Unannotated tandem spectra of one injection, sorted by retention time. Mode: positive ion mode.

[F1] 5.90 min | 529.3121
m/z	Rel. Int.
121.1045	60
156.0377	66
175.1504	62
245.0776	767
246.0834	72
285.1422	60
291.2033	62
307.2243	999
308.2243	264
325.0574	74
325.2195	74
337.1400	64
358.1397	74
397.6657	72

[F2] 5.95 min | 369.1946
m/z	Rel. Int.
103.0040	154
159.1046	166
175.1476	286
198.0153	147
222.0872	161
227.0984	244
232.9598	173
295.1180	230
305.1416	354
307.1559	264
313.1746	156
322.2148	169
323.1522	371
369.1939	999

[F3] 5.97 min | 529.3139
m/z	Rel. Int.
207.0344	135
210.1900	154
245.0752	331
263.0905	175
307.2242	999
307.2734	135
308.2273	273
325.0685	124
325.2697	133
326.0662	140
335.9911	142
354.1741	177
354.9677	142
366.6701	202

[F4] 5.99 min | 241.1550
m/z	Rel. Int.
133.0966	443
149.0267	650
175.1434	999
177.0543	377
179.0260	462
179.0553	518
204.1809	490
215.0514	585
222.1911	509
223.1255	500
223.1642	424
225.1465	556
234.0628	387

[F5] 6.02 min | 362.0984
m/z	Rel. Int.
91.0526	999
131.0859	95
223.0408	131
241.0572	268
243.0592	150
251.0396	188
260.0713	109
267.0305	296
269.0507	103
278.0863	115
285.0441	267
303.0536	127
305.0599	133
321.0612	200

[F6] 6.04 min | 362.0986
m/z	Rel. Int.
91.0535	999
92.0580	128
223.0421	301
224.0422	101
241.0513	114
242.0549	99
257.0231	111
259.0613	164
272.0429	90
285.0439	115
286.0474	126
321.0627	158
332.1015	95
333.0244	96

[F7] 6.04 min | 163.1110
m/z	Rel. Int.
105.0338	276
105.0651	193
117.9552	178
121.0630	352
121.9747	138
123.0813	233
135.0810	225
136.1182	160
138.1716	142
163.1093	999

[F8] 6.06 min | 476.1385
m/z	Rel. Int.
91.0553	999
125.9678	490
199.0744	400
236.1693	380
241.0509	367
241.9727	554
245.0785	400
253.9301	367
285.0413	696
303.0577	483
317.2243	374
321.0690	438
375.0880	490
405.0598	503

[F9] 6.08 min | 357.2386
m/z	Rel. Int.
148.0663	140
204.9571	79
233.0115	78
241.0796	78
251.0143	82
255.1860	79
296.9853	73
298.0655	75
312.2336	79
329.1726	98
339.2201	101
339.2750	88
341.2627	81
357.2392	999

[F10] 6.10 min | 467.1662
m/z	Rel. Int.
245.0767	999
245.1070	65
245.1432	55
245.2428	55
246.0802	164
247.0856	137
253.1448	50
269.2038	54
276.9535	59
277.8111	53
303.1841	68
313.2179	49
389.0935	49
440.2354	55

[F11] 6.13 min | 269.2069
m/z	Rel. Int.
99.0755	687
137.0940	462
149.0258	599
163.1473	625
197.1184	612
197.1547	999
207.0143	649
208.9712	437
211.0700	587
229.1523	400
236.0744	774
250.0608	837
252.8444	237
260.1001	675

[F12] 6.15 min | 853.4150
m/z	Rel. Int.
95.0836	106
192.0429	203
249.1111	340
250.1143	176
261.1122	131
287.0488	110
329.1298	106
336.0239	108
339.0700	113
357.1451	184
427.2115	999
428.2119	443
429.2202	212
501.1924	130

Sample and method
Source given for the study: Homo sapiens
MS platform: maXis
Material: personal beauty product
Method: UPLC-Q-TOF maXis positive mode
Title: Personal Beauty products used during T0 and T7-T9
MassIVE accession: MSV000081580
